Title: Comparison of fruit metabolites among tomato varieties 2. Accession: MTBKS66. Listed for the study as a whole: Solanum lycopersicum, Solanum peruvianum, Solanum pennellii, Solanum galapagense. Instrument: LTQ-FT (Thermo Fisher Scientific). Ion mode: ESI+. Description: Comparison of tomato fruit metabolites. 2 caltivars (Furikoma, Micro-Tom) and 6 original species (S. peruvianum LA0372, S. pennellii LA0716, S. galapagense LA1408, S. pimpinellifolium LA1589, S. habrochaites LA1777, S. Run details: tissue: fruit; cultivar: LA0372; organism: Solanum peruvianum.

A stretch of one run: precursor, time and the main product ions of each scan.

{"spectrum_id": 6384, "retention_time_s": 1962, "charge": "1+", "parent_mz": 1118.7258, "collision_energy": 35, "masses": [596.407,623.058,664.404,682.464,763.843,794.704,795.349,938.172,956.165,987.328,1012.436,1073.840,1075.087,1099.770], "heights": [20,29,28,12,15,58,18,35,100,21,38,11,35,38]}

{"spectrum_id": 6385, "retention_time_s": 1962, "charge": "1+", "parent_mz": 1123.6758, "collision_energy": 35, "masses": [994.620,995.603,1038.689,1065.698,1066.597,1096.644,1105.766,1106.641], "heights": [3,7,3,32,100,4,8,23]}

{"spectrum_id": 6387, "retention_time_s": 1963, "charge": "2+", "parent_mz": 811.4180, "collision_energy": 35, "masses": [666.208,680.261,680.941,723.059,728.041,736.794,737.486,788.365,793.682,1066.494,1164.532,1165.560,1166.536,1222.497], "heights": [17,61,16,17,9,100,40,14,10,9,8,18,8,10]}

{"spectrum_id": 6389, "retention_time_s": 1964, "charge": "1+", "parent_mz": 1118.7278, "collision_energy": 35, "masses": [576.354,664.503,907.639,931.658,956.024,1017.745,1048.432,1088.528,1100.990], "heights": [51,45,91,52,100,71,44,36,60]}

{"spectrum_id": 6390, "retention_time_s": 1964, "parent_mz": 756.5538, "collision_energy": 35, "masses": [402.315,431.985,478.813,479.533,496.291,545.562,575.764,598.291,644.308,704.149,710.504,711.311,712.673,720.256], "heights": [38,24,26,26,51,100,63,31,25,84,92,35,29,24]}

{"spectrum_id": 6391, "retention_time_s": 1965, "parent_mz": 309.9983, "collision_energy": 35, "masses": [177.069,202.038,204.031,208.120,209.178,244.020,245.254,246.095,247.159,267.953,269.175,282.029], "heights": [6,9,15,4,6,28,5,59,9,40,3,100]}

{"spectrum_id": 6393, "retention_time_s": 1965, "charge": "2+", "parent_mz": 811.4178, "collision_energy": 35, "masses": [666.430,680.352,722.824,728.612,736.346,736.982,788.298,788.942,793.709,1066.487,1164.430,1165.520,1166.547,1222.569], "heights": [16,49,12,4,13,100,11,5,10,6,7,16,5,6]}

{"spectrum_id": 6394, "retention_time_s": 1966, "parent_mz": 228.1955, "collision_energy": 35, "masses": [97.108,175.149,193.236,210.250,211.157], "heights": [4,51,100,58,62]}

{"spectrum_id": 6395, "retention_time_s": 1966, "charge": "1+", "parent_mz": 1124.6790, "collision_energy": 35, "masses": [995.653,1038.625,1065.732,1066.655,1067.645,1096.580,1106.039,1106.650], "heights": [5,4,12,100,4,4,3,23]}

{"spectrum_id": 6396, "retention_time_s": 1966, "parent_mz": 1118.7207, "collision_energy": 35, "masses": [648.677,682.116,698.497,762.342,776.456,794.581,802.539,892.437,907.397,1100.346,1101.493], "heights": [22,22,51,42,100,19,38,66,94,61,63]}

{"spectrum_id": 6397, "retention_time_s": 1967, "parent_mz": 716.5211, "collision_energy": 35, "masses": [575.433], "heights": [100]}

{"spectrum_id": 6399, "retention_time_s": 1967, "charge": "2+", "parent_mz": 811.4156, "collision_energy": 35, "masses": [666.149,679.989,680.622,722.842,728.393,736.782,737.481,788.717,793.626,1066.489,1164.507,1165.497,1166.558,1222.623], "heights": [13,21,44,12,6,100,33,22,10,7,8,17,6,8]}

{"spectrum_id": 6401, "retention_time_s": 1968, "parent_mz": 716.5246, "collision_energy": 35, "masses": [575.465], "heights": [100]}

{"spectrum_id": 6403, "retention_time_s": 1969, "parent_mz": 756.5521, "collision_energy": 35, "masses": [396.216,471.374,496.427,500.488,502.397,590.792,614.736,648.318,699.160,711.135,720.079,724.105,734.060,738.132], "heights": [15,18,59,34,22,14,14,25,17,26,13,13,33,100]}

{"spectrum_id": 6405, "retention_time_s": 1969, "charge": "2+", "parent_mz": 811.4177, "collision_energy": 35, "masses": [666.173,679.863,680.472,722.922,728.043,736.280,737.092,788.547,793.648,1066.373,1164.465,1165.462,1166.476,1222.500], "heights": [13,8,50,12,5,11,100,17,6,6,7,15,5,7]}

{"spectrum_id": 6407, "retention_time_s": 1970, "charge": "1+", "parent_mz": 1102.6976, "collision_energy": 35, "masses": [485.171,486.188,487.236,608.359,633.215,647.286,648.195,665.243,666.232,892.334,893.344,971.300,1044.429,1084.494], "heights": [15,15,6,5,5,20,27,78,100,16,11,16,22,45]}

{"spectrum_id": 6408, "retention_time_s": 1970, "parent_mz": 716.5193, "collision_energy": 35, "masses": [575.423], "heights": [100]}

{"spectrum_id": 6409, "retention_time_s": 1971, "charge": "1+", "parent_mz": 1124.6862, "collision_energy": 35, "masses": [994.672,995.614,1038.657,1065.591,1066.614,1067.639,1096.625,1105.675,1106.625], "heights": [4,7,4,55,100,3,4,12,27]}

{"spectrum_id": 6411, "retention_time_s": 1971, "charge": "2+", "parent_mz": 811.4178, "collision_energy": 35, "masses": [666.432,680.192,680.917,723.055,727.881,736.748,737.464,788.764,793.762,1066.508,1164.550,1165.557,1166.516,1222.494], "heights": [14,55,25,14,5,100,34,17,10,8,7,18,6,10]}

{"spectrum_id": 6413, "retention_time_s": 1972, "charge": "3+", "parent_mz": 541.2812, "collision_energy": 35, "masses": [491.328,509.678,525.632,679.979,736.452], "heights": [13,9,4,4,100]}

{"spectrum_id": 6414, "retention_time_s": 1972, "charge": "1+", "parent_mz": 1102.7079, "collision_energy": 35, "masses": [485.281,486.290,487.173,607.363,608.247,647.118,648.214,665.266,666.323,892.461,971.352,1044.376,1074.561,1084.498], "heights": [16,21,11,8,8,16,31,72,100,10,8,26,10,48]}

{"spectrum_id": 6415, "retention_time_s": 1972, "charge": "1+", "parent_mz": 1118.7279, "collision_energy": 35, "masses": [486.293,647.247,682.042,809.584,810.667,890.755,892.578,938.256,956.200,962.755,1100.822], "heights": [12,13,11,23,49,45,22,100,25,39,42]}

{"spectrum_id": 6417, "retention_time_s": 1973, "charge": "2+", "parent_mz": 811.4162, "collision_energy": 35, "masses": [666.405,680.426,722.996,728.164,736.796,737.484,788.497,793.283,793.957,1066.491,1164.561,1165.514,1166.547,1222.609], "heights": [15,63,19,9,100,36,25,5,10,5,9,20,8,10]}

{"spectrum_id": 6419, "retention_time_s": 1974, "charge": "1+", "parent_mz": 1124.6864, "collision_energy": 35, "masses": [994.520,995.566,1065.727,1066.623,1067.601,1096.634,1105.756,1106.661], "heights": [4,8,57,100,5,5,11,27]}

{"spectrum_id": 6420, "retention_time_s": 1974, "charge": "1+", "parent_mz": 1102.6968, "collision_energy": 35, "masses": [339.174,485.283,486.301,607.263,647.282,648.294,665.226,666.275,835.364,892.326,893.266,971.307,1044.432,1084.512], "heights": [11,16,21,11,19,28,64,100,6,12,11,9,31,40]}

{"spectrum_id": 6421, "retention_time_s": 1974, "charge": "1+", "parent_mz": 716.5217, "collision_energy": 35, "masses": [575.402], "heights": [100]}

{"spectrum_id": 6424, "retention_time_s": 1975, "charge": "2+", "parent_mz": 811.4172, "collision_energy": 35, "masses": [666.447,680.376,681.534,723.158,728.186,736.943,737.947,788.386,793.711,1066.399,1164.491,1165.508,1166.488,1222.606], "heights": [11,52,6,10,5,100,4,17,10,6,5,13,6,6]}

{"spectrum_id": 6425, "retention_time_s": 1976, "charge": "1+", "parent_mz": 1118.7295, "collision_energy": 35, "masses": [357.353,624.356,666.506,682.514,867.646,883.704,908.616,990.718], "heights": [52,96,83,100,35,56,41,32]}

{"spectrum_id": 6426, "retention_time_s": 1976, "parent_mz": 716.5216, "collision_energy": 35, "masses": [575.400], "heights": [100]}

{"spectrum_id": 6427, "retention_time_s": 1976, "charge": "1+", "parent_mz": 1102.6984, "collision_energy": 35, "masses": [485.272,486.311,504.143,505.154,608.360,647.307,648.355,665.215,666.201,892.484,971.540,989.622,1044.467,1084.627], "heights": [30,21,10,6,13,22,32,71,100,11,8,7,27,54]}

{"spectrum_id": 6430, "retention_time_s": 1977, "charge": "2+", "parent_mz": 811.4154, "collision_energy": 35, "masses": [666.200,680.256,681.023,722.715,723.362,736.714,737.417,788.526,794.001,1066.474,1164.505,1165.531,1166.502,1222.585], "heights": [13,46,16,12,5,100,38,24,9,7,10,17,5,8]}

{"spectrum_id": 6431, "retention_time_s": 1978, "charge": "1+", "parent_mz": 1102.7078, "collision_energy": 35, "masses": [339.297,485.444,486.249,607.339,608.331,647.369,648.453,665.249,666.235,892.445,893.329,971.322,1044.500,1084.561], "heights": [8,11,15,7,8,19,17,62,100,7,7,9,21,35]}

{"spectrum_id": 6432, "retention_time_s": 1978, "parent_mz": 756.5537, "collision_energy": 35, "masses": [496.242,500.408,516.419,593.261,596.466,601.259,605.434,609.435,615.426,685.260,712.554,720.036,736.402,738.549], "heights": [54,100,14,18,19,22,19,48,16,11,11,28,26,57]}

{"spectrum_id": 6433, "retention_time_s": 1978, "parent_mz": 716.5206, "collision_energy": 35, "masses": [575.417], "heights": [100]}

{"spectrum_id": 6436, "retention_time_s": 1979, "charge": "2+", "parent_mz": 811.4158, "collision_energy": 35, "masses": [666.548,679.871,680.506,722.829,723.615,736.920,788.488,793.701,1065.425,1066.502,1164.492,1165.461,1166.486,1222.547], "heights": [10,12,37,10,4,100,19,7,5,4,5,17,5,8]}

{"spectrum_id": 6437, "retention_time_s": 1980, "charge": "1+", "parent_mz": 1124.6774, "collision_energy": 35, "masses": [994.595,995.555,1038.619,1065.600,1066.627,1095.688,1096.640,1105.650,1106.614], "heights": [5,7,4,62,100,3,3,12,25]}

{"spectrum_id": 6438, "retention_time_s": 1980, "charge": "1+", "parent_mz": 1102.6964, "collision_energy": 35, "masses": [339.201,485.205,486.287,607.320,608.313,647.281,648.296,665.239,666.329,892.521,893.386,971.553,1044.423,1084.619], "heights": [9,22,18,7,9,14,32,62,100,12,12,7,23,41]}

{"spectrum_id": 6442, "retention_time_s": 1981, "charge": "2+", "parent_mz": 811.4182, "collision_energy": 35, "masses": [666.441,680.237,680.922,722.961,736.755,737.566,788.514,794.085,1065.489,1066.536,1164.704,1165.591,1221.482,1222.505], "heights": [17,49,16,18,100,30,25,9,5,6,9,20,5,8]}

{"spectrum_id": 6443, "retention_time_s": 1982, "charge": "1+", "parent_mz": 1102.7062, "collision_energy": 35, "masses": [485.285,486.276,607.345,633.365,647.310,648.362,665.290,666.348,892.491,893.317,971.416,989.629,1044.360,1084.519], "heights": [15,18,9,7,19,40,72,100,15,8,9,8,20,42]}

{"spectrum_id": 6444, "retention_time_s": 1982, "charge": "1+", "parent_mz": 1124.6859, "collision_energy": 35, "masses": [995.679,1038.772,1065.818,1066.621,1067.690,1096.752,1106.593], "heights": [7,4,14,100,4,4,26]}

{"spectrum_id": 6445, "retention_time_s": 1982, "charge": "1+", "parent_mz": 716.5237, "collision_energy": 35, "masses": [575.490], "heights": [100]}

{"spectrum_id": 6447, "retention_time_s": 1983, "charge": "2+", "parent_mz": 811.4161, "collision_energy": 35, "masses": [666.275,680.227,681.004,722.782,736.742,737.471,788.487,793.658,1065.385,1066.428,1164.501,1165.521,1166.577,1222.461], "heights": [13,56,18,11,100,33,24,10,5,8,7,22,7,9]}

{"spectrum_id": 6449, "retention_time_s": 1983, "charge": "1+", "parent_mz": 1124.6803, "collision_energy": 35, "masses": [995.662,1038.622,1065.584,1066.603,1096.629,1105.761,1106.651], "heights": [7,4,34,100,4,10,24]}

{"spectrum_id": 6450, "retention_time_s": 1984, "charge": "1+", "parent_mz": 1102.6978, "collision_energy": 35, "masses": [485.239,486.211,487.310,607.187,608.259,647.249,648.307,665.215,666.318,893.446,971.435,989.495,1044.294,1084.534], "heights": [14,20,7,12,8,20,35,75,100,10,8,10,25,48]}

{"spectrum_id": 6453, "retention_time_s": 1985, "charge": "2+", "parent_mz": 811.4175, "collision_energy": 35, "masses": [666.248,680.206,680.977,722.796,723.568,728.208,736.793,737.468,788.531,793.529,1066.449,1164.487,1165.530,1222.480], "heights": [14,52,18,16,7,7,100,35,24,9,6,8,20,8]}

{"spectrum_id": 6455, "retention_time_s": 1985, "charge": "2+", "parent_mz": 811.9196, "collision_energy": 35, "masses": [666.805,680.170,680.929,722.844,723.534,736.659,737.472,788.964,793.867,794.571,1165.522,1166.564,1222.781,1223.673], "heights": [8,24,47,10,11,33,100,26,10,7,13,16,6,8]}

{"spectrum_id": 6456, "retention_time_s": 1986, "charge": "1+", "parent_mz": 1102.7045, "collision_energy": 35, "masses": [357.127,485.397,486.302,647.232,648.250,665.236,666.315,746.262,892.428,893.284,971.521,989.453,1044.410,1084.564], "heights": [7,15,26,18,28,62,100,8,15,9,10,6,29,43]}

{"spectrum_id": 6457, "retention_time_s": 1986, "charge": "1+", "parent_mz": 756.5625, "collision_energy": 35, "masses": [406.141,460.465,496.342,500.041,518.358,520.256,575.280,581.023,600.833,696.667,713.340,720.656,738.347,739.234], "heights": [50,29,90,67,47,27,44,42,29,100,42,63,65,33]}

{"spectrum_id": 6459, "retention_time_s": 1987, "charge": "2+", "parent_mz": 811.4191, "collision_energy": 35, "masses": [666.411,680.383,722.964,736.922,737.888,788.325,789.025,793.593,1065.519,1066.496,1164.419,1165.507,1166.523,1222.463], "heights": [14,41,10,100,6,16,4,7,4,5,6,13,5,5]}

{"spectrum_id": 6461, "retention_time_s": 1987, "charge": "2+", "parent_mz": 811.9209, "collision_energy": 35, "masses": [666.708,680.582,681.397,723.237,736.773,737.462,788.938,793.851,794.555,1066.412,1067.427,1165.537,1166.542,1223.486], "heights": [15,59,11,17,45,100,29,6,6,6,6,13,16,8]}

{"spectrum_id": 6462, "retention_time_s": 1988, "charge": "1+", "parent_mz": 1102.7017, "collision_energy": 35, "masses": [485.187,486.309,608.225,647.493,648.418,665.233,666.364,891.540,892.414,893.322,971.118,1044.486,1084.026,1084.681], "heights": [12,18,6,19,24,55,100,6,7,8,7,29,10,32]}

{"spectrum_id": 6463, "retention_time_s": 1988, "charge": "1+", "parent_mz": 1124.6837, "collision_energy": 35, "masses": [995.613,1065.821,1066.653,1067.592,1096.609,1106.528], "heights": [7,26,100,3,4,28]}

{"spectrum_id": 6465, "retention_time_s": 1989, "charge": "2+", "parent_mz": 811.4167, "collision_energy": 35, "masses": [666.212,680.290,681.042,722.942,736.819,737.541,788.358,788.984,793.650,1066.430,1164.470,1165.521,1166.456,1222.552], "heights": [10,51,11,15,100,21,19,7,9,7,7,19,6,9]}

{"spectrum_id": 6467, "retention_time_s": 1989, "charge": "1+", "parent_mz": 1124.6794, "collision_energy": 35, "masses": [995.609,1038.625,1065.654,1066.638,1096.520,1105.790,1106.635], "heights": [7,4,30,100,5,9,23]}

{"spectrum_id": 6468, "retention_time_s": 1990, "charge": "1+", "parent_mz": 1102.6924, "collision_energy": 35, "masses": [485.378,486.314,504.339,607.198,608.417,647.241,648.226,665.276,666.398,892.354,971.552,1043.774,1044.385,1084.536], "heights": [17,20,9,12,8,26,31,72,100,10,12,7,21,54]}

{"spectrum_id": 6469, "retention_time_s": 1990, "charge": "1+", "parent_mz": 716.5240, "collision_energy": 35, "masses": [575.448], "heights": [100]}

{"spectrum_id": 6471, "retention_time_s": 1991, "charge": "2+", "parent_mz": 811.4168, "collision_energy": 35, "masses": [666.224,680.190,680.920,722.760,723.361,728.083,736.770,737.472,788.559,793.933,1066.431,1164.474,1165.453,1222.543], "heights": [15,53,14,9,5,6,100,29,26,12,6,7,17,9]}

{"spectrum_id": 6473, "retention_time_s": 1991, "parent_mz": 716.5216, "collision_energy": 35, "masses": [575.413], "heights": [100]}

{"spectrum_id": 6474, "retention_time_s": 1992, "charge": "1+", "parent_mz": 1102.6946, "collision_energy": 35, "masses": [485.278,486.302,607.246,608.226,647.288,648.351,665.285,666.238,891.778,892.635,893.489,971.130,1044.310,1084.488], "heights": [17,25,10,12,21,26,75,100,8,12,8,7,25,42]}

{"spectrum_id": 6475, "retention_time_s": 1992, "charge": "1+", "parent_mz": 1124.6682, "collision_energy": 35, "masses": [994.797,995.562,1038.623,1065.738,1066.637,1096.501,1105.752,1106.630], "heights": [5,5,4,42,100,4,9,26]}

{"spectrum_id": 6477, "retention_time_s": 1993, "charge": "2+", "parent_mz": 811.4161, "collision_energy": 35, "masses": [666.251,679.823,680.456,722.709,723.487,736.788,737.486,788.502,793.610,1066.514,1164.472,1165.474,1166.403,1222.556], "heights": [14,9,51,11,9,100,32,22,12,6,8,18,7,8]}

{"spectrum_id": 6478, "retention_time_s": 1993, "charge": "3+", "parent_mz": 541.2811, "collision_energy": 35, "masses": [491.353,497.804,509.653,525.734,680.081,736.551,737.424], "heights": [13,3,8,5,5,100,5]}

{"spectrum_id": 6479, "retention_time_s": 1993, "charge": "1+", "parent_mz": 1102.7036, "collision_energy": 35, "masses": [339.194,485.312,486.385,608.434,647.440,648.315,665.215,666.268,745.919,892.557,971.478,989.435,1044.293,1084.543], "heights": [8,21,19,6,21,25,53,100,6,6,10,6,21,30]}

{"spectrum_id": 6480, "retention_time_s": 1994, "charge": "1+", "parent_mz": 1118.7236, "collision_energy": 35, "masses": [452.111,576.406,581.240,609.911,1073.251,1074.113,1082.570,1098.503], "heights": [28,24,45,20,100,40,13,27]}

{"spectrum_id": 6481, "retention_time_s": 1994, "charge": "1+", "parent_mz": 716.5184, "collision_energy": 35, "masses": [575.412], "heights": [100]}

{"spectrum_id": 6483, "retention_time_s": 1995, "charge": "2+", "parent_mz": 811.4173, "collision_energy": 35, "masses": [665.940,666.576,680.230,681.049,722.973,728.059,736.963,788.555,793.725,1066.464,1164.495,1165.489,1166.537,1222.552], "heights": [4,11,39,12,13,6,100,21,9,5,5,17,4,6]}

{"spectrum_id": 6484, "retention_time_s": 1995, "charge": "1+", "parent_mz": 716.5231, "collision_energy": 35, "masses": [575.431], "heights": [100]}

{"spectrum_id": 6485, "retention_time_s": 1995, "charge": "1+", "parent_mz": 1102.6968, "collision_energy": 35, "masses": [339.189,485.228,486.258,607.285,608.270,647.353,648.365,665.275,666.344,892.416,893.192,971.528,1044.391,1084.618], "heights": [8,14,23,11,9,25,23,65,100,12,8,9,31,47]}

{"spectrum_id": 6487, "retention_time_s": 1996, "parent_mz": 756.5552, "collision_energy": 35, "masses": [445.292,496.276,500.164,553.302,594.275,615.799,617.312,633.673,637.288,683.041,692.286,695.435,697.933,710.006], "heights": [36,43,80,47,15,100,20,39,54,23,16,17,40,29]}

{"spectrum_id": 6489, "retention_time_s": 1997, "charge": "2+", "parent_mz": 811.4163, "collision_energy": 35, "masses": [666.195,680.235,680.974,722.969,727.914,728.638,736.945,788.527,794.094,1066.408,1164.635,1165.542,1166.544,1222.585], "heights": [9,35,13,16,5,4,100,18,6,6,7,12,4,7]}

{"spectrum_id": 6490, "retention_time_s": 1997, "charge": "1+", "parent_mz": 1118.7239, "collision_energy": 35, "masses": [486.457,682.422,764.013,794.521,849.948,862.070,936.687,956.583,1006.290,1046.536,1082.246,1100.301], "heights": [17,50,14,28,67,69,65,32,100,63,14,35]}

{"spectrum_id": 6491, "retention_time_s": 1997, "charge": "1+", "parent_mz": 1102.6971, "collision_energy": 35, "masses": [485.282,486.345,487.349,607.311,608.317,647.340,648.437,665.255,666.260,745.449,892.271,893.466,1044.309,1084.598], "heights": [17,17,6,7,8,22,26,83,100,7,9,8,31,50]}

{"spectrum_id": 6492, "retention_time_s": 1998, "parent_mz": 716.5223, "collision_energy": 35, "masses": [575.449], "heights": [100]}

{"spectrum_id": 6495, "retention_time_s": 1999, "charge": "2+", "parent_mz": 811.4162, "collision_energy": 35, "masses": [666.413,680.385,722.967,728.159,736.807,737.528,788.332,789.019,793.577,1065.350,1066.440,1164.677,1165.555,1222.576], "heights": [13,64,17,7,100,23,18,10,9,6,9,10,17,8]}

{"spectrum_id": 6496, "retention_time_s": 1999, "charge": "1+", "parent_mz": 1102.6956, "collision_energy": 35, "masses": [339.071,485.308,486.273,487.309,608.267,647.222,648.249,665.280,666.259,892.661,971.606,989.516,1044.380,1084.549], "heights": [7,12,17,6,7,12,26,83,100,11,7,6,31,44]}

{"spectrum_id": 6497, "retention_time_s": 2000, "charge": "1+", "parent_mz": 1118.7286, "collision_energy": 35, "masses": [652.613,762.253,853.400,891.348,928.142,1045.564,1101.624], "heights": [83,37,62,88,86,83,100]}

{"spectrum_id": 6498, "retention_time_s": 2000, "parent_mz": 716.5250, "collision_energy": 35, "masses": [575.440], "heights": [100]}

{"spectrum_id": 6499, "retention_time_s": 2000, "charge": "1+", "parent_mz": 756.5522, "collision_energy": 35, "masses": [349.171,454.141,475.964,478.202,496.355,500.295,518.018,563.185,569.704,609.460,685.322,712.787,720.218,738.268], "heights": [26,26,18,58,100,35,35,27,30,52,14,21,23,55]}

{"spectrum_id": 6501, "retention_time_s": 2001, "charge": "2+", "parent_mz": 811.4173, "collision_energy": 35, "masses": [666.268,680.360,722.768,736.934,737.925,788.378,789.017,793.712,1065.404,1066.488,1164.527,1165.555,1166.619,1222.554], "heights": [9,49,12,100,7,14,4,11,4,7,7,15,4,7]}

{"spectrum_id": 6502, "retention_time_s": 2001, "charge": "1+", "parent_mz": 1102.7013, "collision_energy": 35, "masses": [339.215,485.318,486.324,505.330,607.211,608.245,647.274,648.297,665.259,666.337,892.507,971.275,1044.379,1084.633], "heights": [6,23,14,6,9,10,25,41,75,100,8,6,27,44]}

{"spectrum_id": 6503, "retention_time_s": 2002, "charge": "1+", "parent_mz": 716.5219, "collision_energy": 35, "masses": [575.401], "heights": [100]}

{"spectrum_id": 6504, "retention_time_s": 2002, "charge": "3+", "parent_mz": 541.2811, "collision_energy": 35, "masses": [491.434,509.630,525.776,680.049,736.569], "heights": [14,8,5,5,100]}

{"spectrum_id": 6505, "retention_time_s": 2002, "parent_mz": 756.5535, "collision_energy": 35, "masses": [477.377,478.383,496.381,502.362,527.367,540.595,584.408,591.104,594.629,615.679,674.501,693.061,715.988,738.309], "heights": [37,23,100,20,33,30,34,32,33,53,41,46,73,33]}

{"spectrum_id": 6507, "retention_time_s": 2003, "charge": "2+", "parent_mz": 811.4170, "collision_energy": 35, "masses": [666.243,680.278,680.955,722.862,736.806,737.469,788.655,793.329,794.131,1066.416,1164.556,1165.544,1166.614,1222.542], "heights": [14,52,18,14,100,37,20,5,10,7,11,20,5,9]}

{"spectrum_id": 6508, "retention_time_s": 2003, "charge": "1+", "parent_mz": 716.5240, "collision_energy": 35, "masses": [575.426], "heights": [100]}

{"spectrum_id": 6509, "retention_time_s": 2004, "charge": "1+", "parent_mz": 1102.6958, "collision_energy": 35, "masses": [339.114,485.321,486.293,607.212,608.226,647.189,648.305,665.224,666.330,892.395,971.369,989.328,1044.487,1084.530], "heights": [6,12,16,8,10,12,25,69,100,11,6,9,21,44]}

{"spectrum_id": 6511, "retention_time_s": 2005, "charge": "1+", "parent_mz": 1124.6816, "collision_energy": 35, "masses": [995.543,1065.555,1066.601,1067.616,1096.592,1105.639,1106.638], "heights": [8,30,100,4,4,7,27]}

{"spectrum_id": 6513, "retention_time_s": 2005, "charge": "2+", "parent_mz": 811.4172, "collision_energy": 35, "masses": [666.620,680.414,723.040,736.856,737.526,788.339,789.001,793.600,802.104,1066.425,1164.511,1165.530,1166.487,1222.578], "heights": [10,60,15,100,28,15,9,9,6,9,9,18,5,7]}

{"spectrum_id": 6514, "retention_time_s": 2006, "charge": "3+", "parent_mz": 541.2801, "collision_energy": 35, "masses": [456.328,491.334,497.905,509.706,525.836,582.593,626.315,680.058,736.303,736.997], "heights": [3,18,8,15,11,3,3,8,100,69]}

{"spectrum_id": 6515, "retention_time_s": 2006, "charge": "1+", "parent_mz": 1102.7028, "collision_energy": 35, "masses": [485.270,486.304,487.115,607.321,647.274,648.334,665.232,666.406,746.547,892.395,893.365,971.522,1044.425,1084.525], "heights": [15,22,10,11,21,35,55,100,8,17,9,10,21,51]}

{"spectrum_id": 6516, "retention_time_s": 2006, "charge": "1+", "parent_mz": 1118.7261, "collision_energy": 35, "masses": [535.443,681.289,794.022,833.535,1004.641,1086.958,1100.525], "heights": [14,21,50,29,21,80,100]}
